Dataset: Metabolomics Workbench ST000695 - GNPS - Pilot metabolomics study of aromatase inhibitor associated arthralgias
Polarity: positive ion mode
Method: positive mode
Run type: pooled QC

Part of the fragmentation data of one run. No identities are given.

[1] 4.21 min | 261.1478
(98.9755 999)
(158.9944 310)
(160.0027 191)
(99.9787 146)
(141.0040 135)
(159.0330 95)
(243.1474 59)
(160.0393 48)

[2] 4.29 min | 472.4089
(472.4066 999)
(352.2616 597)
(59.0628 331)
(413.2582 115)
(413.2668 104)
(370.2629 65)
(370.2751 65)
(351.2643 64)
(351.2458 21)

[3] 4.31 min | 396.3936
(59.0625 999)
(149.0250 669)
(379.2155 481)
(249.0797 190)
(101.0590 146)
(261.1461 130)
(379.1937 52)
(57.0726 40)
(214.9254 39)
(147.1280 32)

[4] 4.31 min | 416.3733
(416.3731 999)
(399.2515 185)
(299.1623 85)
(381.3040 64)
(399.3332 43)
(119.0984 24)
(95.0834 21)
(371.3141 21)
(119.0825 18)

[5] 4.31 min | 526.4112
(526.4095 999)
(177.0893 698)
(327.1730 476)
(133.0666 171)
(509.4041 48)

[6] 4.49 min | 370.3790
(370.3817 999)
(59.0625 982)
(325.3316 392)
(353.3401 199)
(325.2877 99)
(353.2457 86)
(353.2120 46)
(312.3268 37)
(212.2340 36)
(251.0012 28)
(353.2988 27)
(324.3202 25)
(307.2353 25)
(293.0162 24)

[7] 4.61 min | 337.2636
(279.0888 999)
(195.0412 167)
(59.0678 59)
(59.0616 31)

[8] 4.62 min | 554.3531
(217.0182 999)
(371.0981 205)
(554.3477 146)
(355.0716 134)
(376.2978 69)
(285.0122 30)

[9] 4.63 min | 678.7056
(339.3457 999)
(340.3478 793)
(338.3411 625)
(341.3527 256)
(341.0965 243)
(323.3190 133)
(322.3168 102)
(341.3690 65)
(322.3317 47)
(321.3215 47)
(199.1924 37)
(186.1763 36)
(305.3061 31)

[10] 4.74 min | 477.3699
(417.1591 999)
(335.1775 537)
(361.0970 381)
(279.1134 273)
(271.2054 176)
(223.0514 138)
(305.0340 123)
(215.1436 95)
(243.1746 35)
(213.1634 33)
(159.0801 26)
(193.0411 22)
(241.0614 21)

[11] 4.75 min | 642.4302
(625.4117 999)
(625.3176 588)
(642.4353 418)
(487.3371 234)
(505.3593 188)
(119.0855 132)
(624.3225 121)
(453.1241 120)
(239.2341 120)
(509.1778 119)
(385.2888 103)
(512.1963 94)
(505.3370 89)
(369.2342 78)

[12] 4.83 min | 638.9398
(621.3062 999)
(509.1828 758)
(565.2456 532)
(622.3145 381)
(453.1217 260)
(335.1770 175)
(279.1146 160)
(223.0519 151)
(271.2055 110)
(510.1866 96)
(566.2498 78)
(397.0595 50)
(215.1430 44)
(433.1523 33)

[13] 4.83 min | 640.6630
(623.3132 999)
(511.1906 323)
(567.2526 303)
(510.1877 176)
(455.1282 73)
(566.2489 73)
(454.1252 59)
(622.3111 43)
(336.1805 42)
(223.0523 36)
(280.1181 35)
(337.1834 31)
(224.0552 30)
(279.1145 29)

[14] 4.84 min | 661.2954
(184.0733 999)
(623.3128 59)
(511.1968 59)
(510.1882 51)
(455.1364 35)
(454.1326 29)
(509.1843 24)
(125.0015 22)
(398.0585 21)

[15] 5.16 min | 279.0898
(98.9760 999)
(201.0470 850)
(149.0235 724)
(158.9971 605)
(159.0342 265)
(219.0547 265)
(219.0199 202)
(177.0082 185)
(177.0430 119)
(173.0513 83)
(116.9894 80)
(205.0859 67)
(128.0586 48)
(237.0695 44)

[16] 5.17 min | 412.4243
(59.0632 999)
(412.4231 523)
(395.3845 315)
(395.2563 177)
(250.9985 173)
(352.0326 149)
(223.2077 118)
(87.0491 111)
(123.1195 110)
(117.0913 86)
(351.9934 74)
(232.9907 60)
(95.0856 58)
(150.0251 49)

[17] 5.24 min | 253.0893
(195.0353 999)
(116.9680 721)
(59.0626 409)
(253.0888 147)
(134.9785 39)
(88.9382 35)
(152.9896 30)
(114.9514 24)

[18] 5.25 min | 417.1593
(417.1588 999)
(357.2480 494)
(348.2462 197)
(229.0014 86)
(361.0889 75)
(335.1841 66)
(147.1145 64)
(162.9454 62)
(223.0532 62)
(271.2089 53)
(357.7483 47)
(366.2591 38)
(236.2432 25)
(279.1042 24)

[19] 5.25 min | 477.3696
(417.1580 999)
(335.1737 339)
(361.0986 328)
(59.0632 290)
(305.0380 154)
(477.3765 151)
(215.1425 111)
(195.0350 70)
(271.2073 41)
(435.1748 26)
(279.1070 21)
(279.1212 21)

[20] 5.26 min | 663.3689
(663.3611 999)
(59.0638 109)
(184.0757 53)

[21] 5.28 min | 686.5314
(675.5429 999)
(686.5330 839)
(638.4525 507)
(184.0732 368)
(514.4575 308)
(355.0818 89)
(146.9785 57)
(492.4737 52)
(429.0769 49)
(184.0621 48)
(638.4227 45)

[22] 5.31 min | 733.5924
(675.5411 999)
(733.5826 395)
(184.0721 339)

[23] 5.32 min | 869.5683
(675.5431 999)
(869.5661 308)
(184.0720 187)
(697.5076 44)

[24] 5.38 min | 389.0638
(195.0362 999)
(116.9680 251)
(371.0543 203)
(389.0654 68)
(134.9783 24)

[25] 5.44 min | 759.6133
(701.5576 999)
(184.0732 239)

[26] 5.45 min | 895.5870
(701.5567 999)
(895.5837 193)
(184.0731 179)

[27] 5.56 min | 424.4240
(59.0629 999)
(424.4300 671)
(364.2567 290)
(239.1486 246)
(355.2487 166)
(407.3764 144)
(149.0243 134)
(389.2954 101)
(407.3383 92)
(133.0877 57)
(89.0590 56)
(195.0414 52)
(407.1585 46)
(364.0662 43)

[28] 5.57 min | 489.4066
(489.4047 999)
(59.0631 239)
(237.0809 146)
(431.3526 68)
(195.0424 62)
(431.3362 52)
(294.9888 43)
(328.2511 27)
(167.0790 26)
(195.0322 23)
(95.0862 20)
(327.2450 18)

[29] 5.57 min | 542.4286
(542.4330 999)
(507.3326 371)
(114.0656 273)
(225.0061 119)
(253.0408 88)
(477.2950 60)
(495.3068 56)
(525.3446 52)
(235.0284 45)
(241.0026 34)
(524.3455 30)
(217.1464 26)
(101.0630 22)
(429.3612 21)

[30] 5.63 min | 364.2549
(355.2530 999)
(162.9509 252)
(250.2473 187)
(329.2545 143)
(151.0978 49)

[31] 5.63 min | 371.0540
(371.0512 999)
(195.0339 736)
(329.0065 363)
(116.9664 238)
(59.0640 127)
(311.0017 126)
(268.9579 84)
(293.0140 70)
(252.9616 65)
(192.8941 57)
(184.8555 56)
(268.2741 50)
(88.9382 48)
(162.9491 26)

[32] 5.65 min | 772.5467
(772.5473 999)
(184.0743 122)
(712.5428 105)
(653.4644 21)
(711.5326 18)

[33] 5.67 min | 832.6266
(774.5645 999)
(184.0728 296)
(687.4776 104)
(647.4393 45)
(646.4520 30)
(801.5206 27)
(712.5394 26)
(711.5527 26)
(688.4698 25)
(647.4669 25)
(773.5261 23)
(355.0693 23)
(563.3636 22)
(503.3070 22)

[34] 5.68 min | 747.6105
(747.6013 999)
(689.5532 992)
(184.0737 558)
(729.5951 69)
(465.3423 35)
(671.5453 31)

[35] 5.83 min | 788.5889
(730.5366 999)
(788.5902 352)
(184.0736 134)

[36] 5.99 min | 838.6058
(780.5531 999)
(838.6057 152)
(184.0733 100)

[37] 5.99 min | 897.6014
(703.5745 999)
(897.5993 182)
(184.0732 176)

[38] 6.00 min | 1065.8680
(703.5722 999)
(725.5593 855)
(666.4816 150)
(184.0707 131)
(704.5930 59)
(542.4884 49)
(704.5652 43)
(780.5688 29)
(703.5223 23)
(829.5673 20)
(703.6385 20)

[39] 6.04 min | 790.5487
(790.5502 999)
(782.5667 448)
(780.5513 416)
(781.5562 390)
(184.0737 378)
(783.5668 276)
(756.5528 242)
(757.5557 180)
(731.4626 70)
(607.4690 59)
(369.3526 35)
(185.0777 25)
(404.3881 19)
(732.5457 15)

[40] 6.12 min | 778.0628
(184.0734 999)
(756.5509 813)
(751.5737 279)
(778.0573 202)
(595.4713 192)
(185.0784 121)
(719.4480 87)
(719.4778 81)
(775.0846 65)
(757.5500 60)
(621.4894 47)
(726.5543 42)
(757.5787 39)
(769.4677 32)

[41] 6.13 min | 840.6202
(782.5698 999)
(840.6194 214)
(184.0734 101)

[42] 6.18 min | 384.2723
(367.2690 999)
(162.9470 331)
(375.2649 327)
(367.2117 323)
(117.0923 286)
(262.2508 265)
(180.9576 248)
(309.2083 187)
(288.9346 168)
(366.3155 144)
(233.1821 143)
(59.0524 132)
(178.1719 121)
(135.1212 118)

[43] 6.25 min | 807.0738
(184.0742 999)
(125.0013 62)
(803.9780 42)
(86.0987 29)
(185.0770 24)

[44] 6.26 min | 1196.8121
(806.5707 999)
(807.5735 427)
(782.5666 214)
(808.5766 178)
(780.5452 163)
(184.0745 148)
(828.5447 78)
(829.5613 73)
(781.5640 72)
(1196.8265 67)
(745.5650 53)
(770.5620 51)
(804.5566 47)
(780.5797 38)

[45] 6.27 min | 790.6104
(732.5558 999)
(184.0751 214)
(756.5530 50)
(369.3547 45)
(757.5540 34)

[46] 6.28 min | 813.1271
(806.5721 999)
(184.0751 386)
(802.5948 231)
(478.3306 74)
(806.6309 67)
(496.3408 55)
(800.5577 48)
(808.5868 43)
(783.6016 38)
(782.5551 38)
(623.5187 34)
(125.0032 28)
(184.9659 23)

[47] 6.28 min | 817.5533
(806.5683 999)
(808.5804 574)
(809.5824 434)
(184.0751 419)
(807.5701 386)
(769.4810 191)
(810.5961 185)
(645.4801 160)
(810.5632 86)
(759.5853 77)
(185.0794 50)
(811.5772 49)
(759.5514 45)
(809.5215 27)

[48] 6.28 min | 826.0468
(826.0446 999)
(806.5734 317)
(807.5731 163)
(478.3344 141)
(697.9222 76)
(184.0754 69)
(623.5243 54)
(809.5877 51)
(550.3208 41)
(823.3724 41)
(810.5959 41)
(550.3582 38)
(623.4729 36)
(808.5795 36)

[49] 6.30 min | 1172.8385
(806.5677 999)
(807.5712 519)
(732.5490 446)
(1172.8325 283)
(733.5544 194)
(782.5632 179)
(184.0762 105)
(783.5784 68)
(758.5694 50)
(756.5615 50)
(808.5621 36)
(757.5585 35)
(805.5358 29)
(832.5897 24)

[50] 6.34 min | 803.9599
(783.5696 999)
(782.5670 990)
(184.0726 591)
(784.5706 160)
(758.5652 111)
(185.0761 44)

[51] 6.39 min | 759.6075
(184.0730 999)
(185.0755 368)
(757.1382 182)
(125.0003 101)
(184.9623 68)
(497.3416 47)
(86.0979 43)
(184.8497 33)
(496.3396 27)
(576.5022 26)

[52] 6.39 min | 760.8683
(184.0728 999)
(185.0759 561)
(186.0778 295)
(758.1344 116)
(124.9999 59)
(86.0977 26)

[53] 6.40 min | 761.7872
(184.0735 999)
(185.0765 459)
(186.0778 344)
(759.1303 49)
(187.0800 42)
(124.9994 21)

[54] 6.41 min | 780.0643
(759.5723 999)
(758.5690 705)
(184.0737 542)
(760.5735 433)
(185.0769 61)

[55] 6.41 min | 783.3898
(184.0731 999)
(185.0764 228)
(781.0523 45)
(125.0000 42)
(86.0976 22)

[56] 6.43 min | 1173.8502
(782.5657 999)
(758.5699 920)
(806.5654 553)
(783.5683 433)
(759.5726 429)
(807.5704 276)
(780.5509 237)
(1173.8442 174)
(184.0732 171)
(808.5779 170)
(781.5546 154)
(830.5551 146)
(831.5688 51)
(804.5518 44)

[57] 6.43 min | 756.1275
(184.0726 999)
(125.0054 63)
(572.4850 60)
(185.0780 51)
(86.0964 35)

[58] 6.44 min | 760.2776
(184.0729 999)
(185.0760 226)
(124.9998 42)
(186.0770 37)
(86.0975 21)

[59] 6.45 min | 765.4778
(624.5032 999)
(580.5321 141)
(623.5027 101)
(579.5366 65)
(184.0735 49)

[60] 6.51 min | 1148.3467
(758.5695 999)
(780.5496 952)
(1148.3411 388)
(746.5688 110)
(759.5726 107)
(184.0736 94)
(781.5550 70)
(721.4818 65)
(597.4813 37)
(784.5867 37)
(782.5618 33)
(760.5735 29)
(717.5884 23)
(745.5667 22)

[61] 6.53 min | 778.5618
(778.5618 999)
(758.5671 190)
(184.0733 181)
(637.5204 171)
(579.5341 28)
(759.5717 23)
(575.5015 15)
(502.3288 13)
(478.3271 13)
(623.4998 9)
(503.3329 8)
(720.5589 7)
(576.4935 7)
(650.4213 6)

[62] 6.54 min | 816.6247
(758.5688 999)
(816.6156 209)
(184.0734 134)

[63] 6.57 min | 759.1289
(184.0733 999)
(125.0004 56)
(185.0766 36)
(756.1336 33)
(86.0982 29)

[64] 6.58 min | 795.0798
(786.5922 999)
(785.5878 952)
(184.0732 712)
(787.5923 615)
(784.5831 512)
(780.5507 257)
(758.5677 239)
(759.5696 219)
(782.5688 206)
(781.5547 182)
(783.5732 163)
(788.5956 138)
(185.0768 128)
(790.5749 74)

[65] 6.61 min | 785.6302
(184.0732 999)
(185.0761 394)
(783.0686 193)
(125.0002 80)
(184.9621 40)
(86.0980 37)
(497.3410 23)
(602.5245 21)

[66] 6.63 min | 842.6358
(784.5848 999)
(842.6371 144)
(184.0736 106)

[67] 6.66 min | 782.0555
(184.0726 999)
(759.5723 166)
(760.5760 134)
(761.5695 76)
(758.5643 53)
(598.4913 46)
(722.4785 40)
(780.5392 29)
(753.5988 20)

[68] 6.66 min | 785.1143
(184.0729 999)
(125.0000 53)
(782.0649 35)
(185.0758 32)
(86.0978 27)

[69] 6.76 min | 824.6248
(766.5727 999)
(184.0737 199)

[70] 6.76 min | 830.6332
(772.5845 999)
(830.6364 180)
(184.0729 126)
(771.4917 75)
(647.4992 67)

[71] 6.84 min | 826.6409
(768.5865 999)
(826.6347 313)
(184.0727 146)

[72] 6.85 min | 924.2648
(924.2672 999)
(371.1021 250)
(355.0719 242)
(429.0900 199)
(445.1186 123)
(341.0180 65)
(889.2397 56)
(519.1331 50)
(281.0495 43)
(889.2102 42)
(266.9995 26)
(577.1108 26)
(593.1437 19)
(359.0219 18)

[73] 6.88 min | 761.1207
(184.0729 999)
(125.0002 78)
(185.0755 51)
(758.1414 49)
(86.0979 39)
(496.3385 21)

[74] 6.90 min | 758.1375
(184.0735 999)
(124.9994 26)

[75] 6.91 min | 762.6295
(184.0731 999)
(185.0764 502)
(186.0778 220)
(760.1382 89)
(125.0002 38)

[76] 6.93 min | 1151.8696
(782.5637 999)
(760.5809 903)
(1151.8618 587)
(761.5870 540)
(783.5651 469)
(184.0730 111)
(784.5861 84)
(723.4860 73)
(599.4907 33)
(745.5812 31)
(758.5747 25)
(785.5856 24)
(748.5799 23)
(762.5858 23)

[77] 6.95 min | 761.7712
(184.0741 999)
(185.0769 427)
(759.1443 149)
(125.0013 75)
(86.0990 37)
(497.3421 29)
(184.9631 26)
(496.3371 25)
(578.5201 22)

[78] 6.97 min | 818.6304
(760.5829 999)
(184.0744 311)
(810.5997 117)

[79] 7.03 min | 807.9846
(787.6028 999)
(786.5998 947)
(184.0735 458)
(788.6043 158)
(185.0757 48)

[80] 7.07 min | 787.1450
(184.0732 999)
(125.0005 79)
(784.0756 55)
(86.0981 36)
(185.0758 32)
(524.3707 26)

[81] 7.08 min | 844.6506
(786.6006 999)
(844.6513 164)
(184.0734 109)

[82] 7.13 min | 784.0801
(184.0730 999)
(762.5891 52)
(185.0768 52)
(761.5851 40)
(763.5901 33)
(124.9999 24)

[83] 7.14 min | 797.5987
(184.0731 999)
(786.5964 464)
(185.0760 63)
(749.5039 59)
(788.6074 52)
(787.6027 47)
(625.5135 45)
(789.6058 37)
(656.5585 28)
(790.6030 26)
(779.6372 25)

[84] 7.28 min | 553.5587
(535.5286 999)
(265.2725 465)
(264.2688 427)
(517.5167 106)
(282.2789 61)
(283.2832 59)
(252.2693 39)
(505.5160 36)
(253.2716 34)

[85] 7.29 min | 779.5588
(638.5591 999)
(721.5917 414)
(390.3068 336)
(387.2769 206)
(389.3053 186)
(386.2723 135)
(391.2743 121)
(388.2804 111)
(184.0724 94)
(721.5649 84)
(637.5554 81)
(385.2719 78)
(637.5310 72)
(638.5242 60)

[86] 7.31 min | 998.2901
(998.2858 999)
(371.1006 175)
(355.0717 156)
(429.0892 128)
(445.1195 118)
(963.2474 93)
(503.1069 65)
(341.0184 43)
(281.0497 36)
(519.1367 26)
(266.9981 16)
(947.2391 15)
(297.0775 11)
(223.0654 11)

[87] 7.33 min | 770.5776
(629.5484 999)
(184.0730 583)

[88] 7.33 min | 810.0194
(184.0734 999)
(787.6023 138)
(788.6030 96)
(750.5103 81)
(626.5213 79)
(789.6126 51)
(786.5953 50)
(185.0768 31)
(781.6260 24)
(604.5300 21)
(625.5077 21)

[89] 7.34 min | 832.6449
(774.6010 999)
(184.0734 330)
(773.5084 209)
(649.5193 184)
(812.6078 28)

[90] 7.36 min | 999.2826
(999.2896 999)
(371.1034 133)
(355.0697 131)
(964.2495 116)
(429.0876 88)
(430.0898 76)
(356.0698 75)
(372.1019 73)
(445.1175 55)
(504.1031 51)
(341.0151 36)
(446.1297 33)
(281.0501 29)
(446.1115 27)

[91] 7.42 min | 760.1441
(184.0735 999)
(741.6240 28)
(125.0002 28)
